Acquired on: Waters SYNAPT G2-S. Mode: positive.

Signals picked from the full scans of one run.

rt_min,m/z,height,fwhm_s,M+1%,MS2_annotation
0.56,144.993,4.1e3,15,-,
0.62,170.093,4.4e4,15,9,
0.62,129.015,1.2e4,12,-,
0.70,114.067,3.9e5,17,-,
0.70,160.097,2.6e5,17,-,
0.70,118.087,2.3e4,20,-,
0.70,132.077,1.4e4,20,-,
0.70,142.949,2.2e3,20,-,
0.76,144.103,3.9e6,12,7,
0.76,212.103,2.1e4,24,-,
0.76,166.084,1.5e4,25,-,
0.76,132.066,1.2e4,12,-,
0.76,182.058,1.0e4,22,-,
0.76,164.921,6.2e3,29,-,
0.76,124.088,5.5e3,22,-,
0.76,102.056,5.3e3,12,-,
0.76,365.105,5.0e3,24,-,
0.76,171.077,3.8e3,12,-,
0.76,130.087,2.8e3,20,-,
0.76,309.178,2.2e3,29,-,
0.84,153.066,8.5e4,33,-,
0.84,144.066,5.6e4,17,-,
0.84,142.087,4.2e4,17,-,
0.84,182.081,2.1e4,17,-,
0.84,139.051,2.1e4,29,-,
0.84,130.050,1.2e4,17,-,
0.84,128.071,1.1e4,17,-,
0.84,100.076,1.0e4,17,-,
0.84,116.071,9.8e3,17,-,
0.84,217.155,6.5e3,22,-,
0.84,125.072,6.4e3,20,-,
0.84,158.093,5.6e3,28,-,
0.84,204.087,5.1e3,13,-,
0.84,143.119,4.2e3,13,-,
0.84,269.075,3.9e3,13,-,
0.84,220.119,3.8e3,17,-,
0.84,110.060,3.7e3,17,-,
0.84,126.092,3.5e3,13,-,
0.84,112.051,3.4e3,20,-,
0.84,277.091,3.2e3,24,-,
0.84,169.061,2.8e3,17,-,
0.84,170.081,2.6e3,20,-,
0.84,169.134,2.0e3,13,-,
0.84,184.096,2.0e3,24,-,
0.90,211.071,9.7e3,17,-,
0.90,267.059,8.7e3,12,-,
0.90,290.135,3.1e3,12,-,
0.90,142.939,2.4e3,17,-,
0.90,262.888,2.0e3,17,-,
0.98,215.017,1.2e5,20,-,
0.98,393.982,2.0e4,15,12,
0.98,236.998,1.5e4,15,-,
0.98,201.957,1.3e4,20,8,
0.98,423.008,1.0e4,15,-,
0.98,437.972,5.0e3,15,37,
0.98,132.988,2.7e3,25,-,
0.98,252.972,2.4e3,20,-,
0.98,217.020,2.1e3,28,-,
1.04,367.150,1.9e4,20,21,
1.04,247.108,2.3e3,20,-,
1.04,230.982,2.3e3,12,-,
1.04,389.132,2.0e3,20,-,
1.10,146.082,2.5e4,15,-,
1.10,123.045,4.0e3,15,-,
1.10,407.115,3.6e3,15,-,
1.10,139.003,3.5e3,20,-,
1.10,230.012,2.3e3,15,-,
1.18,344.059,9.7e3,16,-,
1.18,136.076,8.4e3,16,-,
1.18,290.159,5.0e3,23,14,
1.18,182.081,4.1e3,16,-,
1.18,230.103,2.0e3,20,-,
1.23,241.155,2.6e4,31,-,
1.23,262.038,1.3e4,13,-,
1.23,216.033,1.2e4,13,-,
1.23,231.084,1.1e4,16,-,
1.23,247.129,7.0e3,20,10,
1.23,204.063,4.1e3,16,-,
1.23,306.002,3.2e3,13,-,
1.23,252.073,2.8e3,56,-,
1.23,198.074,2.7e3,13,-,
1.23,384.115,2.4e3,61,-,
1.23,442.105,2.0e3,12,-,
1.31,170.093,7.3e3,16,-,
1.31,136.062,3.6e3,16,-,
1.31,136.932,2.5e3,64,-,
1.37,326.087,2.4e4,16,15,C14H16NO8+
1.37,136.040,7.8e3,16,-,
1.37,348.068,4.2e3,20,-,
1.37,330.060,3.8e3,12,-,
1.37,196.097,2.0e3,16,-,
1.45,153.067,5.2e4,15,7,
1.45,173.079,3.4e4,15,5,
1.45,174.124,2.5e4,23,9,
1.45,144.066,1.5e4,12,-,
1.45,110.061,3.2e3,15,-,
1.50,182.068,1.6e4,16,-,
1.50,276.144,1.3e4,16,-,
1.50,181.050,6.5e3,12,-,
1.50,168.064,5.9e3,12,-,
1.50,166.050,4.9e3,16,-,
1.50,149.023,3.5e3,16,-,
1.50,187.058,3.2e3,20,-,
1.50,184.061,3.2e3,20,-,
1.56,257.114,1.2e4,15,18,
1.56,239.101,5.3e3,12,-,
1.56,199.022,4.5e3,15,-,
1.56,343.063,2.7e3,20,-,
1.56,279.094,2.6e3,28,-,
1.56,331.039,2.4e3,12,-,
1.64,166.085,9.8e3,41,11,
1.64,218.139,9.3e3,16,-,
1.64,407.116,7.1e3,15,17,
1.64,203.082,6.1e3,16,-,
1.64,124.051,4.8e3,28,-,
1.64,251.136,4.1e3,15,-,
1.64,260.149,4.1e3,16,-,
1.64,175.087,3.2e3,20,-,
1.70,180.088,3.3e4,16,-,
1.70,154.050,1.2e4,25,-,
1.70,334.112,4.6e3,21,-,
1.78,167.057,1.1e5,12,-,
1.78,262.165,1.1e4,17,-,
1.78,165.067,6.9e3,13,-,
1.78,201.074,4.6e3,24,-,
1.78,312.130,3.7e3,21,-,
1.78,272.125,3.0e3,17,-,
1.83,346.222,5.7e4,17,18,
1.83,120.081,4.4e4,25,10,
1.83,340.103,2.8e4,25,-,
1.83,118.087,1.6e4,17,-,
1.83,182.079,1.2e4,20,-,
1.83,247.108,9.9e3,25,-,
1.83,217.105,9.6e3,20,-,
1.83,204.087,9.0e3,17,-,
1.83,211.108,7.3e3,12,-,
1.83,227.103,6.2e3,25,-,
1.83,132.066,6.2e3,17,-,
1.83,243.134,6.2e3,12,-,
1.83,103.055,5.9e3,33,-,
1.83,199.108,4.6e3,21,-,
1.83,127.040,4.3e3,17,-,
1.83,221.092,4.0e3,32,-,
1.83,150.055,4.0e3,20,-,
1.83,230.081,3.9e3,15,-,
1.83,353.085,3.5e3,24,-,
1.83,253.117,2.6e3,37,-,
1.83,199.058,2.0e3,21,-,
1.91,290.160,8.8e4,17,13,
1.91,302.160,8.3e4,15,-,
1.91,181.073,4.2e4,15,-,C7H9N4O2+
1.91,303.096,2.1e4,15,-,
1.91,279.134,1.9e4,12,-,
1.91,148.113,1.7e4,15,-,
1.91,197.067,1.6e4,12,-,
1.91,129.055,1.4e4,24,-,
1.91,184.097,1.1e4,24,-,
1.91,381.079,8.4e3,12,-,
1.91,199.022,6.6e3,41,-,
1.91,196.097,5.3e3,20,-,
1.91,213.075,5.3e3,15,-,
1.91,255.084,5.2e3,20,-,
1.91,192.103,4.5e3,15,-,
1.91,297.142,4.1e3,29,-,
1.91,255.135,3.1e3,25,-,
1.91,240.123,3.1e3,29,-,
1.91,224.091,2.9e3,12,-,
1.91,307.166,2.7e3,15,-,
1.91,170.081,2.6e3,12,-,
1.91,299.108,2.5e3,17,-,
1.91,241.069,2.5e3,15,-,
1.91,194.118,2.5e3,29,-,
1.91,138.092,2.3e3,33,-,
1.91,124.077,2.3e3,12,-,
1.91,264.087,2.2e3,20,-,
1.91,212.091,2.2e3,37,-,
1.91,205.047,2.1e3,32,-,
1.91,219.113,2.1e3,15,-,
1.97,207.111,2.3e5,20,-,
1.97,302.196,6.9e4,12,-,
1.97,247.129,5.4e4,15,-,
1.97,121.029,4.5e4,20,10,
1.97,126.092,3.6e4,29,-,
1.97,201.124,3.5e4,17,-,
1.97,132.045,2.9e4,17,-,
1.97,304.175,2.7e4,12,-,
1.97,136.062,1.7e4,24,-,
1.97,130.051,1.1e4,20,14,
1.97,164.071,6.9e3,24,-,
1.97,269.111,6.9e3,20,-,
1.97,229.118,6.4e3,17,-,
1.97,195.113,6.3e3,20,-,
1.97,277.117,4.3e3,25,-,
1.97,116.071,4.0e3,42,-,
1.97,263.102,3.5e3,20,-,
1.97,157.085,3.5e3,29,-,
1.97,274.093,3.1e3,24,-,
1.97,156.077,2.6e3,24,-,
2.03,188.071,1.0e6,24,-,
2.03,146.061,4.7e5,16,-,
2.03,360.202,3.0e5,16,-,
2.03,118.066,1.2e5,16,-,
2.03,205.098,7.6e4,25,-,
2.03,151.039,5.9e4,16,-,
2.03,344.207,3.7e4,16,17,
2.03,399.126,3.6e4,16,-,
2.03,143.073,2.8e4,25,-,
2.03,159.092,2.8e4,42,-,
2.03,132.081,2.2e4,20,-,
2.03,115.055,1.3e4,24,-,
2.03,314.160,1.0e4,24,-,
2.03,160.076,8.9e3,16,-,
2.03,245.099,8.4e3,17,-,
2.03,171.064,8.1e3,17,-,
2.03,130.066,7.5e3,16,-,
2.03,286.140,7.4e3,20,-,
2.03,134.061,7.0e3,16,-,
2.03,123.045,7.0e3,16,-,
2.03,229.069,5.3e3,20,-,
2.03,223.095,5.3e3,34,-,
2.03,198.113,4.0e3,29,-,
2.03,167.070,3.9e3,16,-,
2.03,213.124,3.6e3,24,-,
2.03,307.127,3.6e3,29,-,
2.03,141.056,2.8e3,29,-,
2.03,145.064,2.7e3,12,-,
2.03,197.093,2.4e3,20,-,
2.03,165.091,2.2e3,54,-,
2.03,199.095,2.0e3,24,-,
2.11,211.058,8.2e4,17,-,
2.11,316.176,7.9e4,12,-,
2.11,281.114,2.8e4,12,-,
2.11,162.056,1.8e4,17,-,
2.11,235.108,1.3e4,12,-,
2.11,114.092,9.8e3,24,-,
2.11,165.055,9.2e3,17,-,
2.11,271.115,8.0e3,36,-,
2.11,185.080,7.5e3,20,-,
2.11,386.149,6.9e3,29,-,
2.11,137.060,6.4e3,41,-,
2.11,127.040,5.8e3,20,-,
2.11,209.129,5.7e3,24,-,
2.11,289.126,5.5e3,20,-,
2.11,237.074,4.5e3,41,-,
2.11,120.045,4.4e3,20,-,
2.11,153.055,4.1e3,25,-,
2.11,169.134,3.7e3,20,-,
2.11,176.071,3.4e3,24,-,
2.11,236.091,2.7e3,33,-,
2.11,441.172,2.6e3,34,-,
2.11,125.060,2.4e3,24,-,
2.11,190.087,2.2e3,24,-,
2.17,317.121,3.5e4,17,-,
2.17,288.181,3.2e4,13,-,
2.17,197.129,8.5e3,20,-,
2.17,239.090,7.5e3,17,-,
2.17,241.105,6.2e3,32,-,
2.17,252.086,5.7e3,24,-,
2.17,273.094,5.0e3,32,-,
2.17,195.065,4.6e3,20,-,
2.17,197.079,4.1e3,17,-,
2.17,215.090,3.0e3,29,-,
2.17,403.157,2.8e3,42,-,
2.17,156.103,2.8e3,29,-,
2.17,425.141,2.7e3,32,-,
2.17,208.097,2.5e3,25,-,
2.17,193.049,2.4e3,24,-,
2.17,211.095,2.4e3,37,-,
2.25,255.103,2.8e4,13,-,
2.25,147.045,2.8e4,22,-,
2.25,383.131,1.5e4,24,17,
2.25,229.155,1.0e4,17,-,
2.25,429.208,9.6e3,17,-,
2.25,342.191,9.2e3,22,21,
2.25,119.050,8.2e3,32,-,
2.25,393.079,8.1e3,29,-,
2.25,381.115,7.8e3,17,-,
2.25,244.059,7.4e3,32,-,
2.25,179.070,7.0e3,17,-,
2.25,263.139,6.4e3,25,-,
2.25,326.196,5.5e3,29,-,
2.25,439.157,5.4e3,22,-,
2.25,387.162,4.7e3,32,-,
2.25,209.116,4.3e3,32,-,
2.25,192.066,3.9e3,20,-,
2.25,311.146,3.8e3,29,-,
2.25,227.126,3.8e3,32,-,
2.25,325.126,3.6e3,22,-,
2.25,227.089,2.8e3,32,-,
2.25,235.058,2.8e3,24,-,
2.25,133.103,2.5e3,32,-,
2.25,309.131,2.5e3,37,-,
2.25,105.070,2.1e3,61,-,
2.25,265.141,2.0e3,20,-,
2.31,330.191,2.3e5,12,-,
2.31,243.134,5.9e4,17,-,
2.31,385.147,3.8e4,29,-,
2.31,340.176,2.6e4,20,21,
2.31,229.105,2.1e4,25,-,
2.31,395.095,1.8e4,17,-,
2.31,134.061,1.1e4,20,-,
2.31,401.142,1.1e4,17,-,
2.31,207.065,1.1e4,25,-,
2.31,283.115,7.5e3,29,-,
2.31,180.065,7.4e3,29,-,
2.31,423.162,4.8e3,15,-,
2.31,427.156,4.2e3,45,-,
2.31,253.108,3.2e3,20,-,
2.31,379.100,3.2e3,17,-,
2.31,151.076,2.5e3,41,-,
2.31,181.086,2.1e3,57,-,
2.39,287.100,1.9e6,12,-,
2.39,118.066,3.1e5,15,-,
2.39,130.051,2.4e5,15,-,
2.39,265.117,1.3e5,15,-,C13H16N2O4 [M+H]+
2.39,177.055,7.0e4,15,11,
2.39,248.092,3.9e4,15,-,
2.39,145.029,3.9e4,12,-,
2.39,136.076,3.4e4,15,-,
2.39,344.207,3.3e4,20,-,
2.39,274.069,3.0e4,20,-,
2.39,129.067,3.0e4,15,-,
2.39,164.071,2.1e4,15,-,
2.39,147.078,1.8e4,15,-,
2.39,123.045,1.8e4,15,-,
2.39,117.034,1.0e4,15,-,
2.39,152.071,8.8e3,24,-,
2.39,149.060,6.5e3,15,-,
2.39,350.086,4.4e3,29,-,
2.39,259.077,3.1e3,32,-,
2.39,152.032,2.8e3,20,-,
2.45,397.110,9.5e3,17,21,
2.45,221.079,6.8e3,17,-,
2.45,318.227,5.3e3,15,-,
2.45,267.121,5.2e3,53,-,
2.45,425.177,5.2e3,32,23,
2.45,205.085,2.6e3,52,-,
2.45,359.132,2.6e3,45,-,
2.45,209.079,2.1e3,33,-,
2.51,130.066,2.5e4,24,9,
2.51,276.083,2.7e3,33,-,
2.51,311.183,2.6e3,20,-,
2.59,302.196,5.9e4,17,17,
2.59,316.212,5.3e3,20,-,
2.59,269.137,3.4e3,29,-,
2.59,161.060,2.5e3,25,-,
2.59,291.121,2.2e3,17,-,
2.65,225.110,2.1e5,17,-,
2.65,146.061,3.3e4,21,-,
2.65,239.090,1.1e4,17,-,
2.65,149.097,1.0e4,17,-,
2.65,367.136,4.8e3,24,-,
2.65,235.132,4.7e3,13,-,
2.65,167.108,4.2e3,17,-,
2.65,135.118,4.0e3,17,-,
2.65,107.086,4.0e3,17,-,
2.65,121.102,2.7e3,21,-,
2.65,251.126,2.2e3,69,-,
2.65,131.086,2.1e3,17,-,
2.73,374.084,4.6e4,17,17,
2.73,369.152,2.1e4,17,-,
2.73,294.170,3.6e3,17,-,
2.73,355.173,2.9e3,24,-,
2.73,137.097,2.1e3,17,-,
2.79,235.170,2.2e4,12,17,
2.79,330.227,1.2e4,24,19,
2.79,451.193,1.0e4,12,-,
2.79,429.211,7.1e3,28,-,
2.79,177.128,6.6e3,20,-,
2.79,411.201,5.0e3,28,-,
2.79,423.161,4.5e3,20,-,
2.79,387.126,4.5e3,17,-,
2.79,107.050,4.3e3,25,-,
2.79,207.139,2.1e3,20,-,
2.79,147.082,2.0e3,40,-,
2.87,307.079,1.1e5,32,-,
2.87,491.227,9.0e4,15,-,
2.87,199.022,5.0e4,15,-,
2.87,176.071,5.1e3,20,-,
2.87,163.007,5.0e3,15,-,
2.87,148.076,4.9e3,15,-,
2.87,109.066,4.8e3,12,-,
2.87,253.180,3.6e3,24,-,
2.87,193.086,2.9e3,20,-,
2.87,217.158,2.3e3,20,-,
2.87,121.065,2.2e3,15,-,
2.93,249.110,1.2e4,20,-,
2.93,328.212,7.0e3,40,33,
2.93,265.105,5.0e3,17,-,
2.93,249.075,3.2e3,12,-,
2.93,239.126,2.6e3,20,-,
2.93,307.116,2.5e3,17,-,
2.98,344.207,7.6e4,15,17,
2.98,397.110,7.8e3,28,-,
2.98,221.079,4.6e3,20,-,
3.06,208.095,1.6e4,41,-,
3.06,399.126,1.5e4,17,-,
3.06,223.095,6.4e3,25,-,
3.06,230.078,6.2e3,20,-,
3.06,288.084,5.6e3,21,-,
